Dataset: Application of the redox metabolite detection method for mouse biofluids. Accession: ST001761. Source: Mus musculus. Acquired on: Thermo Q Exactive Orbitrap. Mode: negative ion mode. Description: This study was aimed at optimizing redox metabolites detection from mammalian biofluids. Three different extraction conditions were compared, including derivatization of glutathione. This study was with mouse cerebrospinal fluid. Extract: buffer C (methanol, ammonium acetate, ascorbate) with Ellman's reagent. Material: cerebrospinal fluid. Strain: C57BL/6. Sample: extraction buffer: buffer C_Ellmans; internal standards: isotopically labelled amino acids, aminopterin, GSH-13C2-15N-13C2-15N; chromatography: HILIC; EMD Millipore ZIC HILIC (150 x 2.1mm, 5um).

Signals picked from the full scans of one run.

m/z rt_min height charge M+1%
340.963 3.43 9.6e4 - -
426.914 3.46 4.1e5 - -
340.953 3.46 3.8e5 - -
124.012 3.46 1.3e5 - -
402.968 3.46 8.9e4 - -
371.066 3.46 8.8e4 - -
179.989 3.48 2.7e5 - -
140.971 3.48 1.9e5 - -
312.172 3.48 1.4e5 - -
261.150 3.48 1.3e5 - -
262.962 3.48 1.2e5 - -
459.326 3.48 9.1e4 - -
155.963 3.51 5.3e5 - -
141.955 3.51 3.9e5 - -
335.946 3.51 2.5e5 - -
383.951 3.51 2.4e5 - -
80.980 3.51 2.2e5 - -
152.995 3.53 6.3e5 - -
844.897 3.53 4.3e5 - -
95.014 3.53 4.2e5 - -
293.952 3.53 2.9e5 - -
92.998 3.53 2.5e5 - -
81.988 3.53 2.5e5 - -
144.959 3.53 2.4e5 - -
308.959 3.53 1.6e5 - -
339.961 3.55 3.8e5 - -
413.953 3.55 1.7e5 - -
430.928 3.56 8.1e5 - -
268.046 3.56 6.9e5 - -
823.916 3.56 6.8e5 1 78
661.122 3.56 3.4e5 - -
366.970 3.56 2.9e5 - -
322.980 3.56 2.9e5 - -
326.188 3.56 2.2e5 - -
153.988 3.58 6.9e5 - -
152.982 3.58 6.7e5 - -
111.986 3.58 4.3e5 - -
215.987 3.58 4.0e5 - -
394.757 3.58 2.2e5 - -
152.995 3.61 8.2e5 - -
186.965 3.61 6.1e5 - -
168.045 3.61 5.4e5 - -
89.024 3.61 4.3e5 - -
155.988 3.61 4.2e5 - -
384.943 3.61 3.1e5 - -
151.994 3.63 6.8e5 - -
258.998 3.63 6.6e5 - -
257.938 3.63 6.3e5 - -
233.986 3.63 4.2e5 - -
291.949 3.63 3.8e5 - -
231.955 3.63 3.6e5 - -
139.963 3.65 7.5e5 - -
259.965 3.68 6.0e5 - -
353.975 3.68 4.7e5 - -
245.976 3.68 4.3e5 - -
394.923 3.75 8.0e5 - -
395.015 3.75 6.2e5 - -
273.984 3.75 8.0e5 - -
253.218 3.75 5.4e5 - -
277.984 3.78 6.8e5 - -
258.021 3.78 6.8e5 - -
78.905 3.78 6.1e5 - -
395.007 3.83 6.8e5 - -
260.003 3.85 7.6e5 - -
226.999 3.95 6.9e5 - -
416.947 3.95 6.7e5 - -
219.175 3.97 7.5e5 - -
353.974 3.99 8.0e5 - -
310.977 4.00 7.7e5 - -
255.527 4.14 3.2e5 - -
258.484 4.16 3.6e5 - -
258.478 4.38 3.4e5 - -
258.484 4.43 4.7e5 - -
306.019 4.53 6.9e5 - -
594.979 4.55 5.8e5 - -
383.968 4.55 4.0e5 - -
306.967 4.58 2.6e5 - -
343.967 4.58 2.4e5 - -
218.104 4.60 6.0e5 - -
135.030 4.60 4.8e5 - -
352.991 4.60 4.4e5 - -
395.008 4.60 3.4e5 - -
87.009 4.60 2.9e5 - -
292.965 4.60 1.5e5 - -
220.179 4.63 4.0e5 - -
384.961 4.63 1.8e5 - -
395.053 4.63 1.1e5 - -
143.108 4.65 7.8e5 - -
427.940 4.65 4.6e5 - -
258.999 4.65 3.1e5 - -
394.923 4.65 2.6e5 - -
661.122 4.65 1.8e5 - -
273.984 4.65 1.7e5 - -
395.015 4.65 1.7e5 - -
394.758 4.65 1.6e5 - -
257.943 4.65 1.4e5 - -
234.985 4.65 1.3e5 - -
417.950 4.67 1.5e5 - -
228.951 4.68 3.2e5 - -
173.007 4.68 2.8e5 - -
165.019 4.68 2.3e5 - -
112.052 4.68 2.2e5 - -
226.018 4.68 1.1e5 - -
241.974 4.70 2.1e5 - -
244.008 4.70 1.4e5 - -
249.149 4.70 8.2e4 - -
253.218 4.72 5.4e5 1 18
326.188 4.72 1.2e5 - -
227.202 4.73 6.9e5 - -
270.042 4.73 5.6e5 - -
181.051 4.73 3.6e5 - -
95.014 4.73 3.6e5 - -
277.018 4.73 2.7e5 - -
394.923 4.73 2.6e5 - -
154.995 4.73 1.9e5 - -
372.957 4.73 1.3e5 - -
246.023 4.73 1.3e5 - -
228.024 4.75 3.2e5 - -
258.028 4.75 1.7e5 - -
96.977 4.75 1.7e5 - -
157.012 4.75 1.6e5 - -
297.153 4.75 1.6e5 - -
395.022 4.75 1.4e5 - -
217.020 4.78 6.5e5 - -
170.010 4.78 4.1e5 - -
214.009 4.78 3.6e5 - -
85.029 4.78 2.9e5 - -
258.091 4.78 2.3e5 - -
257.869 4.78 1.7e5 - -
168.082 4.78 1.7e5 - -
261.990 4.78 1.3e5 - -
277.029 4.78 1.3e5 - -
395.173 4.79 1.4e5 - -
196.040 4.80 7.3e5 - -
246.018 4.80 5.0e5 - -
123.009 4.80 2.9e5 - -
95.980 4.80 2.5e5 - -
365.992 4.80 2.4e5 - -
126.968 4.80 2.3e5 - -
247.011 4.80 1.3e5 - -
91.773 4.80 1.0e5 - -
364.999 4.82 4.0e5 - -
271.035 4.82 2.7e5 - -
231.011 4.82 2.4e5 - -
259.970 4.82 2.2e5 - -
154.981 4.82 2.2e5 - -
395.007 4.82 2.2e5 - -
321.019 4.82 2.1e5 - -
111.020 4.82 1.5e5 - -
261.150 4.82 1.1e5 - -
290.013 4.82 8.9e4 - -
726.996 4.85 7.9e5 - -
200.010 4.85 5.2e5 - -
220.179 4.85 3.6e5 - -
211.010 4.85 3.1e5 - -
306.967 4.85 2.4e5 - -
259.963 4.85 1.6e5 - -
284.268 4.85 1.4e5 - -
84.331 4.85 1.3e5 - -
241.974 4.85 1.3e5 - -
258.031 4.85 1.2e5 - -
214.995 4.85 1.1e5 - -
353.974 4.85 1.0e5 - -
87.885 4.87 7.1e5 - -
813.926 4.87 4.6e5 - -
311.169 4.87 4.6e5 - -
428.933 4.87 3.9e5 - -
282.252 4.87 3.4e5 - -
122.001 4.87 2.3e5 - -
269.248 4.87 2.0e5 - -
87.996 4.87 1.8e5 - -
417.950 4.87 1.7e5 - -
212.018 4.87 1.7e5 - -
222.982 4.87 1.7e5 - -
297.047 4.87 1.6e5 - -
286.971 4.87 1.1e5 - -
93.035 4.90 2.2e5 - -
108.004 4.90 2.2e5 - -
117.019 4.90 2.1e5 - -
94.996 4.90 2.0e5 - -
381.982 4.90 1.9e5 - -
99.009 4.90 1.8e5 - -
164.072 4.92 7.6e5 - -
171.139 4.92 3.7e5 - -
199.022 4.92 3.5e5 - -
241.217 4.92 3.2e5 - -
413.084 4.92 3.1e5 - -
339.200 4.92 3.1e5 - -
228.996 4.92 2.0e5 - -
325.184 4.95 4.5e5 1 20
121.029 4.95 4.0e5 - -
103.040 4.95 3.1e5 - -
159.985 4.95 1.8e5 - -
321.985 4.97 7.8e5 - -
277.995 4.97 3.6e5 - -
395.007 4.97 1.8e5 - -
394.758 4.97 1.7e5 - -
395.015 4.97 1.6e5 - -
230.019 4.97 3.0e5 - -
343.967 4.97 2.1e5 - -
